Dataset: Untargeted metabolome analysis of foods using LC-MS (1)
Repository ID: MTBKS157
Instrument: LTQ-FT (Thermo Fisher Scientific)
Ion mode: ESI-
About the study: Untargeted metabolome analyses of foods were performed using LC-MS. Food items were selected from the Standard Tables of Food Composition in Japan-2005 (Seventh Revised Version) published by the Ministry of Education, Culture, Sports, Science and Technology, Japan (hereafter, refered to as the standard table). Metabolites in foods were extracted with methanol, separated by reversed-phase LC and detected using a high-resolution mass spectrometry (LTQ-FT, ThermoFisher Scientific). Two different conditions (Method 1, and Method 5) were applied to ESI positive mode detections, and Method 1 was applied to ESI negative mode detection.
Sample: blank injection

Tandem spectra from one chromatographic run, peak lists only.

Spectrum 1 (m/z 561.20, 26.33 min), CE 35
241.14;19|407.14;21|514.87;38|515.89;19|517.78;100|530.95;17|538.23;98|542.87;22|545.99;23|561.02;29

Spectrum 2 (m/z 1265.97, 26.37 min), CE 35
905.83;10|1006.63;12|1106.14;100|1207.62;18|1251.95;21

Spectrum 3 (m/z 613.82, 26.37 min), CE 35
509.02;30|552.79;81|568.37;100|595.77;54|604.45;43

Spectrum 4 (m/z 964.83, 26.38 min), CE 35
922.05;100|936.75;20

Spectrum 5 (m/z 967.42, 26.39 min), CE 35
713.55;4|805.81;59|807.24;100|902.62;6|921.11;21

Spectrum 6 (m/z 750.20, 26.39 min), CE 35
587.46;13|653.82;12|703.69;100|704.85;36|732.62;26|742.37;38

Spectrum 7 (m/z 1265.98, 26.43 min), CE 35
1006.17;36|1106.00;100|1175.27;5

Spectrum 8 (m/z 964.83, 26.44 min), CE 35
859.61;57|918.70;100

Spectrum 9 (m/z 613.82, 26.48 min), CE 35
352.17;59|469.24;79|546.05;62|570.60;73|577.16;82|580.28;87|591.28;54|597.26;25|604.78;100|606.14;100

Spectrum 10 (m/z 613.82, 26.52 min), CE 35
377.04;61|426.90;44|525.61;37|545.95;73|565.45;55|577.70;22|592.19;83|594.77;52|595.89;100|604.94;63

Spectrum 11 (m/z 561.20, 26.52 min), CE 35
249.26;21|424.63;23|462.87;36|470.68;98|515.08;24|515.76;100|542.96;35|543.93;43|560.86;48

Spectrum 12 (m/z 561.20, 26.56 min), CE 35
415.16;100|486.48;36|492.70;55|514.94;69|518.57;23|542.89;23|543.93;38|545.04;43|551.97;26|552.86;29

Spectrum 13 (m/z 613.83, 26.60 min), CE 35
454.09;100|567.74;47|568.88;48|570.05;58|582.27;29|590.53;55|591.31;86|594.21;44|595.38;35|605.33;24

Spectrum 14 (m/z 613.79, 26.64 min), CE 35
337.91;42|567.19;100|569.96;9|570.89;80|594.75;18|596.08;8|604.46;99

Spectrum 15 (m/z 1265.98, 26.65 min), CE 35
1006.15;10|1007.08;22|1105.90;100

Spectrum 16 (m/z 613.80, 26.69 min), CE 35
328.79;35|482.74;29|546.01;89|567.89;70|570.80;45|590.53;100|592.97;30|595.83;48|596.93;55|605.52;92

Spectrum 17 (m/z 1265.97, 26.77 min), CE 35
1006.13;11|1106.01;100

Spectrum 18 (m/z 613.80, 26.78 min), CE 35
467.77;23|486.84;19|568.07;52|595.42;36|604.75;100

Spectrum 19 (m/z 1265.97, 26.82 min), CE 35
1105.92;100|1214.88;17

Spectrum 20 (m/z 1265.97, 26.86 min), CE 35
905.80;8|1006.07;10|1105.98;100

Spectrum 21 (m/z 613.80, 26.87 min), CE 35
326.99;22|467.17;47|467.79;23|523.64;38|539.90;39|550.48;16|567.49;14|568.12;100|577.95;82|605.00;43

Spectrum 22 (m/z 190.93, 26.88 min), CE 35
146.89;100|173.15;7

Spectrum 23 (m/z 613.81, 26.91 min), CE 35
308.00;30|362.38;26|525.01;20|567.91;41|569.89;46|570.75;18|586.38;15|591.35;26|595.65;44|603.92;100

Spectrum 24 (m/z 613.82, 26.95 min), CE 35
519.90;100|525.91;70|547.25;56|581.63;73|583.49;96|591.24;38|595.91;54|596.97;81|604.13;34|613.81;59

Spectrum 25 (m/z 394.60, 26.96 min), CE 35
232.93;8|280.06;11|293.83;12|307.10;10|321.07;16|330.06;9|347.09;28|350.77;10|376.84;100|383.89;38

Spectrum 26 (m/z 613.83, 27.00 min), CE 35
467.83;15|525.80;37|539.68;40|540.86;21|567.94;24|569.34;100|583.82;34|591.55;29|595.62;99|604.94;68

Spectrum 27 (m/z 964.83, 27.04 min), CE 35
870.83;100|933.36;92

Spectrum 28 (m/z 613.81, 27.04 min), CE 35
381.96;10|521.76;7|526.02;10|548.45;20|549.89;8|576.97;8|586.78;15|595.90;100

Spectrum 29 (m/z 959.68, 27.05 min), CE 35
799.98;65|916.55;100|927.51;15

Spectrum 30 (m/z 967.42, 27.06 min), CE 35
807.27;89|829.04;41|946.12;36|950.41;9|960.68;100

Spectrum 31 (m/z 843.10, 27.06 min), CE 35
763.86;12|767.85;35|768.94;94|774.54;15|821.45;100|824.06;17|843.49;32

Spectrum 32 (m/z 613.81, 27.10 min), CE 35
545.33;68|550.95;43|556.75;17|562.36;20|586.68;18|590.04;42|591.12;100|596.14;28|598.91;21|604.48;70

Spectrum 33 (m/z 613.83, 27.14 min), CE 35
545.85;16|550.64;91|566.70;17|567.94;100|569.49;80|572.87;12|590.16;15|595.91;88|604.15;18

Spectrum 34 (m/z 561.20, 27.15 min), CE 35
447.26;29|488.16;42|514.96;95|516.52;43|517.94;26|524.89;40|529.19;23|538.01;100|539.04;34|543.18;29

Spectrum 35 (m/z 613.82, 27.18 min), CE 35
441.34;28|469.98;45|527.87;40|549.83;58|567.92;100|578.69;41|604.29;44|613.57;42

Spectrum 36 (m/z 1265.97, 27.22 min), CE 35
906.03;10|1005.85;20|1105.86;100|1106.51;13|1219.18;8

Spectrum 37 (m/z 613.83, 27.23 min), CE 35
529.91;76|561.43;62|566.78;38|567.93;53|570.30;51|590.52;100|594.01;40|598.34;54|604.14;52|605.30;60

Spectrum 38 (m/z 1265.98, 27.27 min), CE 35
1006.20;7|1106.00;100|1119.64;5

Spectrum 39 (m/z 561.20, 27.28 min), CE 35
414.89;100|473.77;18|486.50;28|498.71;40|506.86;54|514.42;15|516.89;75|518.73;16|538.27;17|543.18;57

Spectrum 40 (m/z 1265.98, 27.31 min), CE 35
470.25;11|1006.05;6|1105.98;100

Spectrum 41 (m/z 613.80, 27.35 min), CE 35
289.04;20|470.66;39|544.79;21|557.00;22|562.81;100|567.03;24|567.86;20|568.77;53|569.60;74|577.76;32

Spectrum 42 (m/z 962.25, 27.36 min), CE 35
867.94;38|915.43;64|925.91;55|934.04;100

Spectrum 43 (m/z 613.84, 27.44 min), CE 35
329.40;17|449.92;21|468.22;58|508.80;15|568.03;62|569.71;9|575.99;5|583.54;5|595.56;20|604.37;100

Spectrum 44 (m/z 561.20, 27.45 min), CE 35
431.78;20|476.54;10|498.93;10|514.94;12|517.72;17|530.37;17|531.80;50|537.66;76|538.70;27|542.62;100

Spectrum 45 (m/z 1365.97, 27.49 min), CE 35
1366.10;100

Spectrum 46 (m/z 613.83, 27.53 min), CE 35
524.07;17|525.95;16|568.10;30|570.65;43|591.14;23|594.85;42|596.01;33|597.69;100|598.76;19|604.37;13

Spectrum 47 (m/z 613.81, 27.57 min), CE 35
188.48;20|489.07;21|521.80;14|523.75;62|527.16;9|529.59;7|545.97;11|567.74;100|569.25;77|595.94;11

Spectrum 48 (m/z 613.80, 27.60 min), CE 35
531.19;93|568.04;81|569.01;73|581.38;67|595.18;71|605.05;96|605.80;100

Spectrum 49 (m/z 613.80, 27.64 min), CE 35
468.90;11|540.09;56|552.82;20|567.15;60|569.77;100|590.23;31|590.87;53|595.84;79|605.66;14

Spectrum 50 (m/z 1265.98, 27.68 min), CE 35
661.23;9|906.01;11|1006.17;28|1009.53;7|1106.06;100|1239.00;4|1248.00;6

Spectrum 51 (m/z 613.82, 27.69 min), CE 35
498.10;22|523.75;30|540.57;12|569.86;80|577.92;57|583.23;100|595.03;27

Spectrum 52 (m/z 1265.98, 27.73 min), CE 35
1106.10;100

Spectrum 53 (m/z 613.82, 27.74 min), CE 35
402.78;43|529.12;20|540.90;16|545.80;38|567.82;100|570.08;22|590.91;29|595.64;10|604.40;25|605.43;10

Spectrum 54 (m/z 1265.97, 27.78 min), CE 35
1106.06;100

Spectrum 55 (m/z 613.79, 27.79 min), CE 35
422.05;43|468.03;17|555.95;79|565.95;27|568.53;21|569.95;93|570.65;70|595.04;100|595.98;24|604.31;42

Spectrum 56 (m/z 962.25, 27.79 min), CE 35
744.72;100|880.77;39|904.84;52|915.81;65

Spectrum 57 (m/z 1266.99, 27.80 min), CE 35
1007.25;8|1105.83;100|1106.74;29

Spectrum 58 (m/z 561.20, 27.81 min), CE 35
283.31;19|471.70;33|474.00;6|493.01;21|514.82;23|539.58;30|542.93;100|552.56;39

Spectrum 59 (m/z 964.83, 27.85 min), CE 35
573.18;15|862.79;12|915.28;100|918.48;28|939.13;52|946.95;22|951.46;55

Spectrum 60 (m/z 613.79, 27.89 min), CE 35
333.91;21|466.79;100|518.28;21|526.13;23|568.04;33|569.22;25|574.35;28|595.72;18|597.82;25|606.96;24
